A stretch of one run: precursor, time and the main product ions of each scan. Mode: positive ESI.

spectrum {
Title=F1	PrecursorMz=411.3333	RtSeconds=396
#m/z	Relative intensity
135.085	2646
145.104	2983
149.099	10000
150.105	1986
157.106	1936
159.121	2825
175.117	5088
189.130	5259
213.165	1901
411.328	2754
}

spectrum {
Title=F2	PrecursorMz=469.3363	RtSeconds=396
#m/z	Relative intensity
85.034	1646
131.073	1537
149.100	5356
150.102	2917
189.130	2185
190.131	1030
412.367	1057
467.278	1602
467.321	2168
469.330	10000
}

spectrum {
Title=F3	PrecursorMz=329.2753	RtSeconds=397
#m/z	Relative intensity
81.075	6807
93.074	4304
95.090	10000
107.090	3879
109.105	8726
121.105	5005
135.121	3982
147.122	3594
261.226	3752
279.234	3635
}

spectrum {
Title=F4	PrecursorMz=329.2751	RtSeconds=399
#m/z	Relative intensity
81.075	8613
93.075	4272
95.090	9771
107.090	3333
109.105	10000
121.105	4756
131.089	3567
133.105	3381
135.120	5576
261.224	3831
}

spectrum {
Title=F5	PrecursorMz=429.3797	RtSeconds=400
#m/z	Relative intensity
106.054	1495
121.104	611
145.065	2578
149.101	10000
150.104	975
175.117	1705
189.131	5044
190.133	585
203.146	1044
280.264	1127
}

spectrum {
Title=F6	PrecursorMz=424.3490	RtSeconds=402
#m/z	Relative intensity
85.034	8232
107.090	762
119.089	900
122.032	2695
133.105	942
144.107	1831
147.121	1202
149.100	2124
189.169	1697
424.346	10000
}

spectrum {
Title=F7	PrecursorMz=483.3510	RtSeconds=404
#m/z	Relative intensity
143.088	72
149.100	88
151.077	84
161.137	67
189.134	86
308.295	81
333.246	77
481.253	86
481.330	1337
483.346	10000
}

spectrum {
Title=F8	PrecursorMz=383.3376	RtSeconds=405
#m/z	Relative intensity
81.075	3787
105.075	4004
107.090	5181
133.106	4556
145.105	10000
147.121	6797
157.105	9131
159.121	9170
213.167	3979
365.322	4592
}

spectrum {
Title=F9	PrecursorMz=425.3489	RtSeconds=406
#m/z	Relative intensity
85.034	1678
109.105	750
149.100	10000
150.103	1080
165.095	742
175.115	1902
189.131	4163
201.132	803
203.147	1488
425.343	1187
}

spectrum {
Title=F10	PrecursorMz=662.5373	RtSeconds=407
#m/z	Relative intensity
95.091	448
109.106	651
123.121	597
243.214	571
261.224	2233
279.235	10000
280.238	1633
297.246	2489
311.262	439
329.271	637
}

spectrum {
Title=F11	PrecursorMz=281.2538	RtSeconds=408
#m/z	Relative intensity
81.075	6934
83.091	4509
95.090	10000
107.090	4243
109.106	6782
119.090	4656
121.105	4663
133.105	5229
135.121	4265
147.121	4636
}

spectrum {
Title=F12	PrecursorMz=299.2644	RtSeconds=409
#m/z	Relative intensity
81.075	5737
83.091	4719
95.090	10000
107.090	4758
109.106	6787
119.090	3689
121.106	5830
133.105	5669
135.121	4558
147.122	3684
}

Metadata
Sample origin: Mus musculus
MS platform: impact
Preparation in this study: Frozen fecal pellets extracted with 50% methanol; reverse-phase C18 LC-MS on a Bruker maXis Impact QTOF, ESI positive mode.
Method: LC-MS C18 positive ESI, maXis Impact
Extract: 50% methanol
Treatment: Trypanosoma cruzi infection (CL+Luc)
Health: Chagas disease (infected)
Latitude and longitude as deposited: 32.84 N, 117.26 W
Time: day 0 post-infection
Material: feces
Infection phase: pre
